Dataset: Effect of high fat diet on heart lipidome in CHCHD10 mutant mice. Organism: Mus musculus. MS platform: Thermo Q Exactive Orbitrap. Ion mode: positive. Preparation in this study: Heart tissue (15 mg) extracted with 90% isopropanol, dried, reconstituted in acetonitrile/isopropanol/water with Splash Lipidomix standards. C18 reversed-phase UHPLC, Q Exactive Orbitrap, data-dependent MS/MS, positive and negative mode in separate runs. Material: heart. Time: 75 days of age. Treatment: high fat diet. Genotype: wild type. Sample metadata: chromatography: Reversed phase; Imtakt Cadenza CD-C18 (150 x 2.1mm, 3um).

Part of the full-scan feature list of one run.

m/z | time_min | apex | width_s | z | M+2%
758.383 | 22.14 | 4.0e5 | 7 | - | -
756.536 | 22.14 | 3.5e5 | 7 | 1 | -
704.505 | 22.14 | 3.1e5 | 8 | 1 | -
597.545 | 22.14 | 2.9e5 | 7 | 1 | -
341.305 | 22.16 | 5.9e6 | 8 | 1 | 3
661.516 | 22.16 | 2.9e6 | 8 | 1 | 13
753.428 | 22.16 | 1.2e6 | 8 | 1 | -
674.606 | 22.16 | 5.9e5 | 8 | 1 | -
1059.759 | 22.16 | 4.5e5 | 11 | 1 | -
682.635 | 22.16 | 4.3e5 | 11 | 1 | -
657.580 | 22.18 | 1.0e6 | 9 | 1 | 16
686.585 | 22.18 | 9.7e5 | 9 | 1 | -
1054.805 | 22.18 | 9.0e5 | 11 | 1 | 43
937.744 | 22.18 | 7.9e5 | 20 | 1 | 30
581.551 | 22.18 | 7.6e5 | 8 | 1 | -
563.539 | 22.18 | 6.2e5 | 9 | 1 | -
896.710 | 22.18 | 3.9e5 | 14 | - | -
679.563 | 22.18 | 3.7e5 | 8 | - | -
706.680 | 22.18 | 3.5e5 | 12 | - | -
877.731 | 22.18 | 2.8e5 | 14 | - | -
697.573 | 22.20 | 1.2e6 | 9 | 1 | -
651.638 | 22.20 | 4.2e5 | 13 | - | -
830.662 | 22.20 | 2.4e5 | 9 | - | -
692.618 | 22.22 | 4.5e6 | 9 | 1 | 13
654.639 | 22.22 | 1.0e6 | 11 | 1 | -
756.612 | 22.22 | 3.8e5 | 8 | 1 | -
894.692 | 22.22 | 3.2e5 | 15 | 1 | -
610.612 | 22.22 | 2.7e5 | 20 | - | -
365.305 | 22.22 | 2.6e5 | 7 | - | -
846.694 | 22.24 | 3.3e6 | 9 | 1 | 18
872.709 | 22.24 | 2.2e6 | 11 | 1 | 17
780.670 | 22.24 | 1.4e6 | 12 | 1 | -
754.655 | 22.24 | 1.1e6 | 11 | 1 | -
806.686 | 22.24 | 9.0e5 | 33 | 1 | -
760.620 | 22.24 | 3.7e5 | 9 | 1 | -
684.650 | 22.24 | 3.6e5 | 11 | 1 | -
723.733 | 22.26 | 2.5e6 | 8 | 1 | 14
660.569 | 22.26 | 1.6e6 | 8 | 1 | -
792.553 | 22.26 | 1.2e6 | 27 | - | -
768.553 | 22.26 | 1.2e6 | 17 | 1 | -
902.815 | 22.26 | 1.0e6 | 6 | 1 | -
874.785 | 22.26 | 9.8e5 | 6 | 1 | -
876.800 | 22.26 | 9.7e5 | 5 | - | -
749.748 | 22.26 | 9.4e5 | 14 | 1 | 21
787.604 | 22.26 | 8.9e5 | 6 | - | -
900.801 | 22.26 | 8.6e5 | 7 | - | -
680.665 | 22.26 | 6.7e5 | 8 | 1 | -
748.527 | 22.26 | 4.1e5 | 8 | - | -
790.537 | 22.26 | 3.9e5 | 27 | - | -
721.718 | 22.26 | 2.9e5 | 15 | - | -
709.717 | 22.28 | 1.8e6 | 8 | 1 | 14
666.649 | 22.28 | 1.2e6 | 9 | 1 | -
580.602 | 22.28 | 8.5e5 | 8 | 1 | -
586.592 | 22.28 | 7.2e5 | 9 | 1 | -
695.700 | 22.28 | 6.6e5 | 7 | 1 | -
776.558 | 22.28 | 6.4e5 | 7 | 1 | -
735.732 | 22.28 | 6.0e5 | 18 | 1 | -
881.761 | 22.28 | 4.6e5 | 25 | 1 | -
692.661 | 22.28 | 4.4e5 | 23 | 1 | -
838.630 | 22.28 | 3.7e5 | 8 | - | -
264.268 | 22.28 | 3.1e5 | 8 | - | -
809.586 | 22.28 | 3.0e5 | 13 | - | -
526.431 | 22.28 | 2.9e5 | 69 | - | -
369.336 | 22.28 | 2.8e5 | 7 | - | -
986.757 | 22.28 | 2.8e5 | 5 | - | -
814.688 | 22.28 | 2.7e5 | 12 | - | -
843.731 | 22.30 | 2.5e6 | 13 | 1 | -
809.698 | 22.30 | 3.5e5 | 13 | - | -
824.654 | 22.32 | 3.1e6 | 11 | 1 | 20
607.566 | 22.32 | 5.4e5 | 11 | 1 | -
880.703 | 22.32 | 3.9e5 | 8 | 1 | -
846.635 | 22.32 | 2.7e5 | 6 | 1 | -
867.706 | 22.32 | 2.6e5 | 9 | 1 | -
749.547 | 22.36 | 5.1e6 | 6 | 1 | 20
765.522 | 22.36 | 1.3e6 | 7 | 1 | -
773.628 | 22.36 | 6.6e5 | 6 | 1 | -
909.712 | 22.36 | 4.7e5 | 7 | 1 | -
935.729 | 22.36 | 3.5e5 | 7 | 1 | -
801.654 | 22.36 | 3.4e5 | 6 | - | -
694.597 | 22.36 | 3.3e5 | 9 | 1 | -
589.555 | 22.36 | 2.7e5 | 17 | - | -
980.277 | 22.38 | 2.7e6 | 8 | 1 | 83
786.639 | 22.38 | 1.5e6 | 9 | - | -
645.488 | 22.38 | 8.3e5 | 8 | 1 | -
467.316 | 22.38 | 6.0e5 | 7 | 1 | -
509.363 | 22.38 | 4.9e5 | 8 | - | -
399.253 | 22.38 | 4.4e5 | 7 | - | -
495.405 | 22.38 | 3.9e5 | 11 | - | -
523.378 | 22.38 | 3.7e5 | 7 | - | -
893.720 | 22.38 | 3.5e5 | 14 | 1 | -
709.555 | 22.38 | 3.0e5 | 6 | - | -
467.373 | 22.38 | 2.7e5 | 13 | - | -
768.671 | 22.40 | 3.4e6 | 9 | 1 | 16
771.603 | 22.40 | 1.9e6 | 8 | 1 | -
820.701 | 22.40 | 6.7e5 | 16 | 1 | -
577.425 | 22.40 | 6.2e5 | 11 | 1 | -
535.378 | 22.40 | 6.0e5 | 7 | 1 | -
845.739 | 22.40 | 4.9e5 | 12 | - | -
591.441 | 22.40 | 4.4e5 | 9 | - | -
441.299 | 22.40 | 4.3e5 | 8 | - | -
493.388 | 22.40 | 4.2e5 | 7 | - | -
603.441 | 22.40 | 3.9e5 | 7 | 1 | -
898.722 | 22.40 | 3.9e5 | 19 | 1 | -
785.622 | 22.40 | 3.9e5 | 17 | - | -
626.590 | 22.40 | 3.6e5 | 8 | 1 | 82
956.789 | 22.40 | 3.4e5 | 28 | 1 | -
455.315 | 22.40 | 3.2e5 | 7 | - | -
857.707 | 22.40 | 3.2e5 | 5 | - | -
624.593 | 22.40 | 2.9e5 | 14 | - | -
904.759 | 22.42 | 5.4e6 | 11 | 1 | -
794.686 | 22.42 | 4.3e6 | 9 | 1 | 16
930.774 | 22.42 | 3.5e6 | 12 | 1 | -
906.774 | 22.42 | 3.1e6 | 26 | 1 | -
932.789 | 22.42 | 2.5e6 | 28 | 1 | -
879.744 | 22.42 | 1.2e6 | 15 | 1 | -
878.744 | 22.42 | 1.2e6 | 12 | - | -
680.618 | 22.42 | 1.1e6 | 11 | 1 | -
676.658 | 22.42 | 7.0e5 | 9 | 1 | -
793.556 | 22.42 | 6.8e5 | 20 | - | -
974.838 | 22.42 | 6.5e5 | 6 | 1 | -
1014.787 | 22.42 | 5.5e5 | 8 | 1 | -
621.487 | 22.42 | 5.1e5 | 12 | 1 | -
764.521 | 22.42 | 3.7e5 | 12 | - | -
571.473 | 22.42 | 3.5e5 | 11 | - | -
671.503 | 22.42 | 3.5e5 | 8 | 1 | -
838.712 | 22.42 | 3.4e5 | 8 | 1 | -
913.744 | 22.42 | 3.1e5 | 11 | - | -
950.799 | 22.42 | 2.9e5 | 14 | - | -
545.457 | 22.42 | 2.9e5 | 13 | - | -
627.570 | 22.42 | 2.7e5 | 5 | - | -
990.867 | 22.42 | 2.7e5 | 12 | - | -
650.642 | 22.44 | 3.2e6 | 9 | 1 | 13
812.696 | 22.44 | 1.8e6 | 7 | - | -
577.519 | 22.44 | 1.7e6 | 9 | 1 | -
654.603 | 22.44 | 1.2e6 | 7 | 1 | -
1004.788 | 22.44 | 1.0e6 | 7 | 1 | -
830.661 | 22.44 | 8.7e5 | 7 | 1 | -
960.819 | 22.44 | 5.7e5 | 35 | - | -
758.629 | 22.44 | 5.0e5 | 8 | - | -
385.273 | 22.44 | 4.6e5 | 9 | - | -
1000.854 | 22.44 | 3.3e5 | 8 | - | -
827.711 | 22.44 | 3.2e5 | 19 | - | -
774.542 | 22.44 | 2.9e5 | 12 | - | -
865.767 | 22.44 | 2.7e5 | 13 | - | -
389.305 | 22.44 | 2.6e5 | 8 | - | -
798.680 | 22.44 | 2.4e5 | 19 | - | -
531.408 | 22.45 | 2.5e6 | 170 | - | -
662.643 | 22.45 | 1.7e6 | 11 | 1 | 16
988.852 | 22.45 | 6.3e5 | 11 | 1 | -
1014.868 | 22.45 | 4.7e5 | 7 | - | -
620.575 | 22.45 | 4.2e5 | 7 | - | -
917.710 | 22.45 | 4.2e5 | 7 | - | -
860.706 | 22.45 | 4.0e5 | 6 | - | -
863.752 | 22.45 | 3.3e5 | 13 | - | -
898.497 | 22.45 | 3.0e5 | 6 | - | -
676.999 | 22.45 | 2.9e5 | 79 | - | -
784.639 | 22.45 | 2.8e5 | 5 | - | -
613.570 | 22.47 | 4.8e6 | 8 | - | -
624.628 | 22.47 | 4.6e6 | 8 | 1 | 9
819.625 | 22.47 | 3.5e6 | 7 | 1 | 17
841.680 | 22.47 | 3.4e6 | 8 | 1 | 18
614.573 | 22.47 | 3.3e6 | 8 | - | -
648.606 | 22.47 | 1.9e6 | 7 | 1 | 10
796.633 | 22.47 | 1.7e6 | 12 | - | -
644.634 | 22.47 | 1.4e6 | 9 | 1 | -
744.647 | 22.47 | 7.4e5 | 9 | 1 | -
856.718 | 22.47 | 6.8e5 | 7 | - | -
759.572 | 22.47 | 6.8e5 | 27 | - | -
784.700 | 22.47 | 6.0e5 | 10 | 1 | -
1170.852 | 22.47 | 4.7e5 | 6 | - | -
1000.771 | 22.47 | 4.6e5 | 7 | - | -
870.695 | 22.47 | 4.2e5 | 7 | - | -
715.564 | 22.47 | 4.1e5 | 6 | - | -
742.633 | 22.47 | 4.0e5 | 18 | - | -
660.953 | 22.47 | 3.9e5 | 14 | - | -
810.715 | 22.47 | 3.7e5 | 28 | 1 | -
881.472 | 22.47 | 3.6e5 | 8 | - | -
922.757 | 22.47 | 3.6e5 | 9 | - | -
782.629 | 22.47 | 3.4e5 | 8 | - | -
668.654 | 22.49 | 5.2e6 | 9 | 1 | 14
835.600 | 22.49 | 2.7e6 | 11 | 1 | -
857.717 | 22.49 | 6.8e5 | 6 | - | -
726.638 | 22.49 | 6.4e5 | 6 | 1 | -
658.611 | 22.49 | 6.3e5 | 6 | - | -
585.487 | 22.49 | 3.8e5 | 5 | - | -
706.632 | 22.49 | 3.8e5 | 7 | - | -
477.445 | 22.49 | 3.4e5 | 7 | - | -
695.011 | 22.49 | 3.0e5 | 33 | - | -
608.669 | 22.51 | 2.5e6 | 8 | 1 | -
723.732 | 22.51 | 2.1e6 | 7 | 1 | -
737.748 | 22.51 | 1.8e6 | 7 | 1 | -
1056.821 | 22.51 | 1.7e6 | 8 | 1 | 79
853.727 | 22.51 | 1.0e6 | 15 | 1 | -
680.665 | 22.51 | 9.8e5 | 7 | - | -
813.656 | 22.51 | 9.8e5 | 9 | - | -
391.284 | 22.51 | 9.3e5 | 192 | - | -
718.634 | 22.51 | 8.5e5 | 14 | 1 | -
915.782 | 22.51 | 7.8e5 | 15 | - | -
694.682 | 22.51 | 7.7e5 | 6 | - | -
732.613 | 22.51 | 6.6e5 | 11 | 1 | -
